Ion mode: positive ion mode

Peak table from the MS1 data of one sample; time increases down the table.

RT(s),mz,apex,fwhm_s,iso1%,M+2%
136,480.262,2.0e4,2,46,-
136,403.878,1.6e4,2,72,-
136,536.806,1.1e4,2,-,-
136,303.163,1.1e4,2,-,-
136,605.306,8.6e3,2,55,-
136,391.431,7.7e3,1,-,-
136,532.287,6.2e3,2,-,-
136,337.214,6.0e3,2,-,-
136,229.155,1.6e4,2,-,-
136,476.759,1.6e4,2,50,-
136,318.175,1.2e4,2,46,-
137,373.723,1.4e4,2,45,-
137,462.225,6.9e3,2,-,-
137,682.834,6.1e3,2,63,-
137,458.191,6.0e3,2,-,-
137,555.792,3.2e4,2,59,-
137,370.866,1.3e4,2,60,-
137,383.514,8.2e3,2,60,-
137,693.821,6.2e3,2,-,-
137,500.924,2.3e4,2,73,-
137,290.170,7.3e3,2,-,-
137,704.812,6.5e3,3,77,-
137,387.294,6.1e3,2,-,-
137,455.557,5.7e3,3,75,-
138,340.685,2.8e4,3,34,-
138,446.260,1.5e4,4,-,-
138,534.604,1.0e4,3,85,-
138,452.283,9.5e3,2,-,-
138,184.002,8.2e3,69,-,-
138,680.357,7.7e3,7,32,-
138,359.656,7.1e3,3,40,-
138,365.744,2.4e4,2,34,-
138,244.168,1.6e4,2,33,-
138,239.149,1.3e4,2,-,-
138,136.061,1.1e4,3,-,-
138,314.371,9.8e3,2,-,-
138,636.296,7.1e3,2,-,-
138,298.097,3.2e4,2,14,-
138,392.705,2.0e4,2,35,-
138,392.957,1.5e4,2,-,-
138,330.202,1.1e4,3,-,-
138,523.272,8.9e3,2,-,-
138,400.465,8.0e3,2,-,-
138,382.207,5.7e3,1,-,-
138,439.223,1.1e4,2,48,-
138,375.186,9.4e3,2,-,-
138,400.718,6.3e3,3,-,-
138,441.231,5.7e3,2,-,-
139,112.978,9.5e3,126,-,-
139,356.193,2.0e4,2,41,-
139,569.069,6.5e3,2,89,-
139,334.138,7.9e3,2,-,-
140,348.176,1.2e4,3,-,-
140,346.221,1.0e4,2,-,-
140,485.357,5.1e4,2,24,-
140,229.155,2.4e4,4,-,-
140,243.184,2.4e4,2,-,-
140,199.183,7.1e3,2,-,-
140,143.073,4.8e4,2,-,-
140,188.318,4.6e4,2,-,-
140,159.092,4.4e4,2,-,-
140,117.058,4.1e4,2,-,-
140,132.081,3.8e4,2,10,-
140,115.054,3.4e4,2,-,-
140,227.078,2.6e4,2,-,-
140,142.065,2.4e4,2,-,-
140,289.049,2.3e4,2,-,-
140,130.065,2.0e4,2,-,-
140,438.586,1.8e4,2,61,-
140,470.333,1.8e4,2,26,-
140,244.165,1.6e4,3,-,-
140,235.671,1.6e4,2,-,-
140,435.239,1.3e4,2,-,-
140,664.972,1.3e4,2,82,-
140,243.044,1.1e4,2,-,-
140,160.077,1.0e4,2,-,-
140,306.039,9.7e3,2,-,-
140,447.134,9.2e3,2,-,-
140,498.982,8.3e3,2,52,-
140,499.229,7.7e3,2,-,-
140,284.071,7.5e3,2,-,-
140,357.249,6.6e3,2,-,-
140,373.002,6.6e3,3,-,-
140,308.705,6.2e3,2,-,-
140,497.867,5.8e3,3,-,-
141,622.329,1.7e4,2,-,-
141,622.081,9.9e3,3,109,-
141,498.066,7.8e3,2,-,-
141,692.369,1.0e4,2,38,-
141,346.690,8.9e3,2,31,-
141,414.907,2.1e4,2,70,-
141,416.250,1.7e4,2,42,-
141,440.252,1.3e4,2,52,-
141,258.179,9.5e3,2,-,-
141,590.313,8.2e3,3,49,-
142,422.147,1.1e4,2,41,-
142,805.339,1.0e4,2,-,-
142,375.187,9.1e3,2,-,-
142,487.265,6.6e3,2,-,-
142,734.300,3.4e4,2,28,-
142,543.316,3.2e4,2,28,6
142,386.629,2.7e4,2,13,-
142,291.133,7.6e3,1,25,-
142,366.685,7.4e3,2,-,-
143,453.236,1.4e4,2,79,-
143,441.333,9.8e3,2,-,-
143,427.683,7.7e3,2,39,-
143,221.169,7.0e3,2,-,-
143,454.148,6.0e3,1,-,-
143,386.881,6.8e3,2,-,-
143,475.594,1.2e4,2,83,-
143,379.631,8.4e3,2,-,-
143,358.207,5.0e4,2,59,-
143,143.996,4.2e4,39,-,-
143,536.801,2.1e4,1,16,-
143,370.855,1.0e4,2,65,-
143,281.113,5.9e3,3,-,-
144,537.314,9.3e3,2,38,-
144,690.276,6.8e3,2,-,-
144,364.614,6.0e3,2,-,-
144,873.512,2.5e4,2,40,-
144,448.249,2.4e4,1,61,-
144,456.237,1.8e4,2,49,-
144,459.244,1.5e4,2,51,-
144,310.201,1.1e4,2,-,-
144,464.794,7.3e3,2,-,-
144,304.827,6.3e3,2,-,-
144,895.492,5.7e3,2,50,-
145,521.288,7.0e3,3,-,-
145,277.117,6.4e3,2,-,-
145,488.728,6.2e3,3,60,-
145,261.143,4.6e4,2,-,-
145,655.850,8.1e3,2,73,-
145,389.544,6.0e3,2,66,-
145,442.558,1.7e4,2,75,-
145,329.692,1.4e4,2,-,-
145,437.569,1.3e4,1,63,-
146,362.191,1.8e4,2,-,-
146,530.288,1.2e4,3,77,-
146,718.308,1.1e4,2,37,-
146,416.288,1.0e4,2,-,-
146,378.630,8.5e3,2,-,-
146,397.969,7.5e3,2,-,-
146,601.315,7.4e3,2,26,-
146,231.169,7.2e3,2,-,-
146,398.219,6.4e3,2,-,-
146,457.224,6.3e3,2,-,-
146,293.698,1.2e4,2,40,-
146,469.234,5.7e3,2,51,-
146,305.158,5.4e4,2,12,-
147,350.187,1.1e4,2,-,-
147,466.773,9.9e3,2,17,-
147,527.787,8.4e3,2,54,-
147,533.864,7.9e3,2,-,-
147,372.459,4.1e4,2,36,-
147,496.277,3.3e4,2,84,-
147,372.712,3.0e4,2,25,-
147,155.154,9.9e3,2,-,-
147,447.679,9.1e3,2,-,-
147,451.237,6.4e3,1,-,-
147,743.906,6.4e3,2,-,-
147,634.329,6.1e3,2,-,-
147,403.886,6.0e4,2,63,-
147,605.326,3.9e4,2,60,-
147,422.752,1.8e4,2,52,-
147,317.669,1.3e4,2,30,-
147,397.883,6.6e3,2,-,-
147,359.229,6.3e3,2,-,-
147,390.560,6.2e3,2,70,-
147,616.317,5.7e3,2,57,-
148,416.536,1.4e4,2,61,-
148,452.247,7.3e3,1,-,-
148,375.224,7.2e3,4,-,-
148,427.859,5.7e3,3,-,-
148,244.657,7.5e3,2,-,-
148,622.310,1.2e4,3,62,-
149,458.583,9.9e3,2,66,-
149,470.720,6.7e3,2,-,-
149,506.266,6.4e3,2,56,-
149,691.370,5.9e3,2,-,-
149,415.256,1.3e4,3,-,-
149,461.246,1.1e4,1,74,-
149,333.878,2.9e4,2,50,-
149,683.296,2.3e4,2,31,-
149,500.315,1.9e4,2,50,-
149,361.126,1.9e4,2,34,-
149,332.615,6.0e3,2,-,-
149,301.118,6.0e3,4,-,-
149,407.150,8.8e3,2,-,-
149,384.772,7.0e3,2,-,-
149,614.997,6.7e3,3,109,-
150,174.021,1.3e4,3,-,-
150,467.600,1.1e4,2,47,-
150,775.340,6.8e3,2,-,-
150,268.660,1.6e4,2,-,-
150,412.244,1.2e4,4,73,-
150,520.241,1.1e4,2,75,-
150,760.879,7.9e3,3,88,-
150,474.249,7.8e3,3,-,-
150,616.363,5.9e3,2,-,-
